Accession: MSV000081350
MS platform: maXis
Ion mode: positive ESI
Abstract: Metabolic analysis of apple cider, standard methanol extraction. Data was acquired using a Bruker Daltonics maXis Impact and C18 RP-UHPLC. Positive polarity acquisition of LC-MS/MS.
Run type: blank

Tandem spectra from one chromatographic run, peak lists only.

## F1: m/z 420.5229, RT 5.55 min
m/z          Abundance
98.9751      17
112.9913     14
131.0018     72
149.0121     100
167.0235     48
219.0164     8
393.9694     9
415.9600     9

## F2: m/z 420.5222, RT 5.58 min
m/z          Abundance
100.9934     10
116.9868     9
131.0018     60
149.0117     100
167.0220     44
223.0512     8
231.0083     7
331.9525     9
393.9702     7
413.9783     7

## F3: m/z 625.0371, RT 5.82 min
m/z          Abundance
393.9699     2
475.9935     2
477.9887     4
540.0062     10
558.0165     3
622.0289     100
623.0320     19

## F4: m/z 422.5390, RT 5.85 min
m/z          Abundance
98.9752      15
131.0018     100
134.9938     12
149.0122     100
167.0222     97

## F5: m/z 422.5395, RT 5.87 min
m/z          Abundance
98.9744      9
131.0009     100
149.0117     88
165.7955     8
167.0217     74
185.0357     10
331.9544     8
393.9698     14
415.9651     8

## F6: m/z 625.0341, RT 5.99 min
m/z          Abundance
475.9925     2
477.9892     4
540.0052     10
558.0169     4
622.0290     100
623.0317     18

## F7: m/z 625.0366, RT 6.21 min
m/z          Abundance
477.9886     4
540.0054     10
558.0161     4
622.0289     100
623.0317     18

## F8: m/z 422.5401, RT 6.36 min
m/z          Abundance
112.9936     14
116.9872     10
119.0023     16
131.0007     54
149.0111     100
167.0236     62
377.0133     11
393.9687     15
415.9748     16

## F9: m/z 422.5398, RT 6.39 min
m/z          Abundance
112.9918     14
119.0021     15
131.0014     100
149.0117     100
153.0070     13
167.0229     51
294.9980     13
296.9908     12
297.9896     12
331.9552     13

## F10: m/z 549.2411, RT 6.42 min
m/z          Abundance
371.1641     19
419.1667     6
437.1872     5
475.1306     6
475.2033     100
476.2037     19
477.2135     7
493.2151     25
494.2167     7
495.2088     4

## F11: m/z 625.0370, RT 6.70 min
m/z          Abundance
475.9933     2
477.9890     4
540.0057     11
558.0159     4
622.0294     100
623.0322     18

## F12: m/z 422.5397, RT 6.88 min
m/z          Abundance
98.9738      13
131.0025     100
132.0043     15
149.0116     84
167.0210     54
321.1435     19

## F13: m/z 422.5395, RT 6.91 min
m/z          Abundance
116.9848     10
131.0008     75
134.9950     14
149.0126     100
167.0229     56
331.9473     11
415.9706     10

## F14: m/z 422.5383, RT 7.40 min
m/z          Abundance
58.9642      36
131.0006     97
149.0128     89
167.0231     100

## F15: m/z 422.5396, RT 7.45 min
m/z          Abundance
131.0024     100
149.0130     99
167.0222     30
376.5186     25

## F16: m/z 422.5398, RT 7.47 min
m/z          Abundance
98.9747      26
131.0015     100
149.0113     100
167.0216     93
311.9467     27
415.9677     22

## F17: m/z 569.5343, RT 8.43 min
m/z          Abundance
95.0155      2
113.0779     3
117.0728     5
131.0875     6
313.2859     2
317.2479     6
569.5334     100

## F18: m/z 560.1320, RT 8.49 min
m/z          Abundance
223.0633     16
224.0651     16
225.0445     21
227.0395     16
286.0091     15
287.0048     23
301.0612     16
357.0654     14
358.0737     15
560.1297     100

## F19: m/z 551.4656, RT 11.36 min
m/z          Abundance
129.9877     2
551.4650     100

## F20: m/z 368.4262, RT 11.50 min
m/z          Abundance
132.9898     7
135.0034     15
324.3275     16
325.3244     6
368.4270     100

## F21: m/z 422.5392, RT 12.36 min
m/z          Abundance
98.9731      7
112.9907     11
131.0013     93
149.0123     100
164.9820     8
167.0229     83
287.8750     10
375.9647     8
393.9683     10
413.9764     12

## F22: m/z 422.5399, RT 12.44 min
m/z          Abundance
98.9750      9
119.0040     15
131.0003     66
149.0127     100
164.9826     17
167.0216     45
287.9461     11
393.9636     12
413.9748     14
415.9772     12

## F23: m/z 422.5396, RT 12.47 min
m/z          Abundance
98.9745      16
131.0014     100
149.0119     88
164.9842     9
167.0222     45
254.9109     8
308.9395     8
328.9995     9
393.9632     15
413.9750     9
